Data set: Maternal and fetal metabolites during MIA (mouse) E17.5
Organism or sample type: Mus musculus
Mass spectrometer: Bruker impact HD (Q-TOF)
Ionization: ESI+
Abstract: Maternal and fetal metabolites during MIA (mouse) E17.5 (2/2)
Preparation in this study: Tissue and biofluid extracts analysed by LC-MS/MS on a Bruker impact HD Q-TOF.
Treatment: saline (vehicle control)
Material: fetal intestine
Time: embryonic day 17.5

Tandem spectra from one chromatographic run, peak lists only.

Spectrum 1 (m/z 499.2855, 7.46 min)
184.0741 100
496.3424 79
104.1079 53
459.2492 30
497.3478 22
475.2158 17
185.0753 12
124.9985 10
339.2895 7
478.3204 7
86.0958 6
228.9748 6
480.3232 5
339.2218 5
176.9885 4
105.1113 4
266.2866 4
313.2747 4

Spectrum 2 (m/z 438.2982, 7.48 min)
438.2952 100
266.2837 39
284.2924 18
267.2893 13
436.7617 8
142.0291 6
286.7989 5
181.0060 5
400.3087 5
139.1522 4
231.0895 4
260.1169 4
420.1971 4
264.9804 4
285.2652 4
297.2656 4
394.0020 4
298.2298 3

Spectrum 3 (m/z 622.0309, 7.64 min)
622.0278 100
540.0057 9
187.0548 9
351.9617 8
288.9344 8
568.4952 8
603.2137 8
254.9314 7
336.1676 7
395.9571 7
339.2896 7
287.9433 6
552.1874 6
620.3784 6
184.0717 6
533.1467 6
574.3717 6
349.2415 6

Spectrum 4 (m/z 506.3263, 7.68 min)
506.3223 100
365.3093 74
184.0732 55
366.3069 17
488.3286 15
104.1086 11
334.3134 8
125.0005 8
367.3119 5
480.8394 5
334.3684 5
460.2385 4
489.2966 4
363.1882 4
373.0573 4
120.9637 4
191.1786 4
327.2989 4

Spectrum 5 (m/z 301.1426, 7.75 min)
301.1407 100
282.2776 22
282.2469 13
246.9961 13
290.1654 12
257.9999 10
285.1768 10
86.9908 9
238.9119 9
271.0547 9
175.0423 9
267.2056 9
170.9135 8
166.9409 8
282.2181 8
115.9624 8
248.9576 8
281.1909 8

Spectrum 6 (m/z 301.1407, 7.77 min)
301.1407 100
282.2432 19
195.0634 18
254.2460 15
178.9306 11
231.1100 11
256.0273 10
265.0211 10
160.9445 10
263.9330 9
149.1312 9
104.1052 8
247.0835 8
280.1482 8
118.9212 8
177.9842 8
284.0217 8
297.0564 8

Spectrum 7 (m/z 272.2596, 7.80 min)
272.2580 100
244.2632 35
270.1858 13
243.1927 12
184.1157 7
242.1958 6
235.1676 6
230.9917 6
238.9821 6
254.2473 5
239.9738 4
255.2500 4
137.1333 4
226.0800 4
227.2587 4
152.9940 3
226.2625 3
270.2763 3

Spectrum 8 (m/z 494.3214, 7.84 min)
494.3259 100
184.0735 57
353.3052 50
339.3011 35
476.3214 28
322.3105 23
477.3176 20
169.1952 19
399.6977 16
476.2722 15
475.2820 15
340.2857 15
321.2876 13
359.2086 12
380.6573 12
219.2190 11
193.9922 10
311.2707 10

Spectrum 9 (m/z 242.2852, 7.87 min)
242.2870 100
189.0252 11
186.9699 9
137.0992 5
180.8900 4
201.9733 4
184.0730 3
202.7787 2

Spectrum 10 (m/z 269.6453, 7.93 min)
214.1570 100
244.2670 42
254.2448 30
228.2357 24
254.0996 22
155.0535 21
195.0221 21
172.0740 19
82.0779 18
229.2301 18
230.9469 17
221.0117 16
261.1480 15
212.1413 14
182.0986 13

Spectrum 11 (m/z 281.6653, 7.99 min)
240.1024 100
172.9529 67
136.9313 51
190.9646 39
184.0728 28
118.9219 23
209.1891 21
185.0779 21
181.0229 18
180.9599 18
235.9254 18
211.9691 17
125.1235 16
184.0478 16
201.0838 16
262.2265 16
83.0844 16
86.0973 15

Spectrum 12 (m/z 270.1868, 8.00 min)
270.1841 100
214.1594 46
215.1650 17
196.0914 8
213.0518 6
213.1515 6
249.0930 5
121.0988 5
212.1359 5
186.1088 5
215.1413 5
98.8814 4
137.0090 4
238.9123 4
137.1307 4
182.0918 4
144.0832 3
170.0932 3

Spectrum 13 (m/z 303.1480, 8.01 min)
88.0384 100
154.9400 78
240.1000 76
292.1412 71
190.9613 67
184.0733 67
246.9876 60
136.9313 53
291.1706 53
172.9514 43
210.9685 38
282.1631 35
299.6734 32
216.9747 26
228.9750 23
301.1528 21
106.0511 20
267.2716 20

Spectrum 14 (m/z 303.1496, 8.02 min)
136.9310 100
228.9765 70
172.9543 68
292.1454 65
240.1017 59
154.9442 58
118.9230 50
88.0374 47
246.9915 43
190.9661 43
184.0765 37
282.1710 31
299.6709 29
291.1724 27
279.1518 25
283.1373 23
192.9595 21
270.1555 20

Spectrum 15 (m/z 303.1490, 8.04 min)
228.9780 100
88.0395 89
172.9530 73
292.1435 72
190.9633 68
136.9314 59
154.9451 58
279.1509 58
118.9206 54
270.1506 42
246.9937 38
210.9766 33
184.0780 25
192.9590 24
301.1382 22
288.1544 21
240.0980 21
269.7804 19

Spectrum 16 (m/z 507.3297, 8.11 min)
507.3311 100
504.3083 20
367.3225 17
461.2633 11
505.3051 9
368.3266 6
341.3059 3
462.2645 3
171.0639 2
421.2190 2
342.3033 1
109.1016 1
443.2631 1
339.2878 1
504.2447 1
504.3706 1
149.1368 1
423.2259 1

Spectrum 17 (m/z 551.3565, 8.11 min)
551.3554 100
548.2993 10
461.2669 7
341.3077 5
549.3018 4
443.2516 2
195.0016 2
120.9668 2
287.1561 2
462.2709 2
208.0004 2
367.3102 2
444.2653 2
477.2252 2
466.2571 1
368.3260 1
156.0828 1
465.2446 1

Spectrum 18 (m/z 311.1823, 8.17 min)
291.1670 100
184.0719 99
308.6682 95
267.2669 79
307.6635 66
309.1677 62
240.1019 57
81.0739 50
291.3449 50
214.9408 48
309.1319 43
292.1526 38
86.0957 37
252.9603 36
308.1629 34
282.0182 30
289.8643 30
174.0281 28

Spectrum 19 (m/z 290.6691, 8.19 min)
184.0739 100
149.0112 64
282.1559 39
182.9091 37
216.9734 35
214.9360 32
240.1024 32
167.0467 31
275.2666 31
210.9718 29
118.9217 27
164.9873 27
267.9407 27
169.0325 26
196.9153 26
218.9308 26
240.0083 26
184.0393 25

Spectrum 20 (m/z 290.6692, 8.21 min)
112.9901 100
184.0735 100
256.0036 100
240.1052 60
216.9764 51
255.0090 49
276.8697 49
242.1449 44
162.9475 41
284.0263 40
272.9704 39
195.0398 37
199.9826 37
139.0318 36
178.0544 36
247.1262 34
250.1290 34
244.0210 33

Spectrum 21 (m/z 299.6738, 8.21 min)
299.6757 100
291.1667 71
184.0737 24
118.9199 22
136.9328 21
190.9628 20
218.8110 19
291.3443 15
81.0850 13
80.0699 12
167.0459 12
189.0493 12
148.1251 11
200.9754 11
155.1793 11
240.0305 11
131.0044 10
216.9802 10

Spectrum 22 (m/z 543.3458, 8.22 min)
487.2802 100
543.3461 88
104.1075 75
488.2832 30
477.2298 22
341.3053 15
506.3647 14
524.3702 13
184.0737 12
198.9660 9
146.9798 8
102.0525 8
487.2170 8
118.9203 5
296.9478 5
507.4992 5
86.0960 5
240.1002 4

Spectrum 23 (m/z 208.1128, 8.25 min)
208.1110 100
171.0945 35
162.0072 18
162.0885 13
167.0237 11
171.1290 11
131.0016 10
196.1220 9
170.0782 9
131.0377 9
151.1121 9
139.0933 8
147.1199 8
150.0178 8
105.0015 8
143.9838 7
143.9995 7
145.1019 6

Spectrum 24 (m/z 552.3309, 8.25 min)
184.0747 100
367.3223 92
552.3386 65
550.3888 39
106.0507 35
368.3309 21
534.3168 20
447.2871 19
155.0108 15
463.2151 13
88.0426 11
185.0752 11
293.2903 10
380.3142 9
535.3340 8
532.6330 8
481.2296 8
124.9995 7

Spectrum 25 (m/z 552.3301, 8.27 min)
367.3248 100
184.0731 94
552.3284 92
550.3870 65
368.3255 40
534.3275 37
155.0081 31
106.0507 27
98.9865 23
380.3129 16
528.5027 15
260.0485 14
174.0285 14
186.0798 13
293.2849 13
88.0408 13
173.0205 13
185.0792 13

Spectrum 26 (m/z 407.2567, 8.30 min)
169.0260 100
112.9991 69
407.2571 15
105.0710 9
342.2789 9
354.6684 8
388.9690 8
122.1084 8
364.2508 8
191.0199 8
355.0196 8
233.2242 7
333.2116 7
404.7481 7
326.1305 7
393.7435 7
137.0061 7
149.0642 6

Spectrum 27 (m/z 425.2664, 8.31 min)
313.2755 100
169.0266 75
113.0007 29
314.2780 23
407.2545 18
187.0388 8
408.2554 7
177.1927 5
315.1271 4
352.1404 4
97.0998 4
104.1107 4
151.8936 4
304.1829 4
189.0419 3
302.9947 3
257.2558 3
263.8612 3

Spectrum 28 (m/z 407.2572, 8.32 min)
169.0283 100
112.9989 27
407.2543 23
170.0296 14
364.1471 9
182.0879 9
193.9792 8
109.1014 7
122.0702 6
349.1758 6
376.3818 6
119.0479 6
336.8364 6
118.9788 6
123.1160 6
310.3058 6
200.8656 6
127.0516 5

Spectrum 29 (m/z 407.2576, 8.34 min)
169.0259 100
407.2602 23
405.1669 15
170.0350 13
113.0008 13
388.2754 10
221.2311 9
283.1299 8
365.0118 8
244.2119 7
383.9162 7
404.7521 7
329.2003 7
390.7514 7
298.6744 6
268.9574 6
244.9478 6
328.9305 6

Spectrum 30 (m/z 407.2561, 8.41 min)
169.0257 100
112.9985 30
109.1006 17
215.9920 13
123.1195 12
295.1743 12
384.9298 12
183.0226 12
384.4333 12
345.6522 11
244.1694 11
300.0886 11
84.9579 10
99.9874 10
351.8341 10
393.2618 10
83.0854 9
297.1986 9
